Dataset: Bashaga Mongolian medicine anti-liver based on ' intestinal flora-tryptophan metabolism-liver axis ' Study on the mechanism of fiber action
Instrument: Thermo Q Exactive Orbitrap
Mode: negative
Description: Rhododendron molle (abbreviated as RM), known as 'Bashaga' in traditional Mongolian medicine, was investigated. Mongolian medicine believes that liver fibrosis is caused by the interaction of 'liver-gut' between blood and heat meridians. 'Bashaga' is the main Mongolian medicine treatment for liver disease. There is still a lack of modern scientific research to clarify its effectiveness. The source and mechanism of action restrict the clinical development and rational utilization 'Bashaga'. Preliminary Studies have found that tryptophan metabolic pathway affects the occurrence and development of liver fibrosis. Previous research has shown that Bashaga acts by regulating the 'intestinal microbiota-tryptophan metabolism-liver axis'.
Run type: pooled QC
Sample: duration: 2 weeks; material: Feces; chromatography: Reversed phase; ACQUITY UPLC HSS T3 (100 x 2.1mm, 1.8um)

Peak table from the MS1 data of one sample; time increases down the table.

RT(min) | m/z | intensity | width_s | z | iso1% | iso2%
6.87 | 160.024 | 4.7e4 | 30 | - | - | -
6.87 | 161.875 | 2.5e4 | 33 | - | - | -
6.91 | 699.380 | 3.9e5 | 9 | 1 | 37 | -
6.91 | 106.040 | 1.7e5 | 9 | - | - | -
6.91 | 185.865 | 7.0e4 | 15 | - | - | -
6.91 | 229.180 | 6.1e4 | 11 | - | - | -
6.91 | 488.346 | 4.3e4 | 9 | - | - | -
6.91 | 209.833 | 3.9e4 | 18 | - | - | -
6.91 | 635.415 | 3.8e4 | 22 | - | - | -
6.91 | 494.361 | 3.5e4 | 18 | - | - | -
6.95 | 309.207 | 5.4e5 | 13 | 1 | 20 | -
6.95 | 461.327 | 2.5e5 | 9 | - | - | -
6.95 | 235.926 | 2.0e5 | 124 | - | - | -
6.95 | 207.930 | 1.0e5 | 105 | - | - | -
6.95 | 487.343 | 8.1e4 | 13 | - | - | -
6.95 | 475.306 | 6.8e4 | 39 | - | - | -
6.95 | 464.278 | 6.1e4 | 11 | - | - | -
6.95 | 259.816 | 5.2e4 | 20 | - | - | -
6.95 | 226.909 | 4.7e4 | 18 | - | - | -
6.98 | 535.273 | 4.3e5 | 13 | 1 | 40 | -
6.98 | 422.268 | 3.0e5 | 9 | 1 | 23 | -
6.98 | 352.853 | 1.5e5 | 111 | - | - | -
6.98 | 191.931 | 7.4e4 | 26 | - | - | -
6.98 | 305.861 | 6.6e4 | 55 | - | - | -
6.98 | 120.898 | 5.3e4 | 35 | - | - | -
6.98 | 292.869 | 5.2e4 | 26 | - | - | -
6.98 | 557.273 | 4.6e4 | 11 | - | - | -
6.98 | 511.363 | 3.5e4 | 9 | - | - | -
6.98 | 161.884 | 3.4e4 | 13 | - | - | -
6.98 | 148.942 | 3.1e4 | 13 | - | - | -
6.98 | 246.864 | 3.0e4 | 17 | - | - | -
6.98 | 357.228 | 2.7e4 | 19 | - | - | -
7.02 | 457.333 | 4.2e5 | 11 | 1 | 30 | -
7.02 | 415.281 | 3.2e5 | 9 | - | - | -
7.02 | 392.263 | 3.0e5 | 9 | 1 | 31 | -
7.02 | 144.942 | 2.0e5 | 120 | - | - | -
7.02 | 188.932 | 1.8e5 | 204 | - | - | -
7.02 | 193.910 | 1.5e5 | 26 | - | - | -
7.02 | 297.827 | 1.4e5 | 22 | - | - | -
7.02 | 147.938 | 9.1e4 | 85 | - | - | -
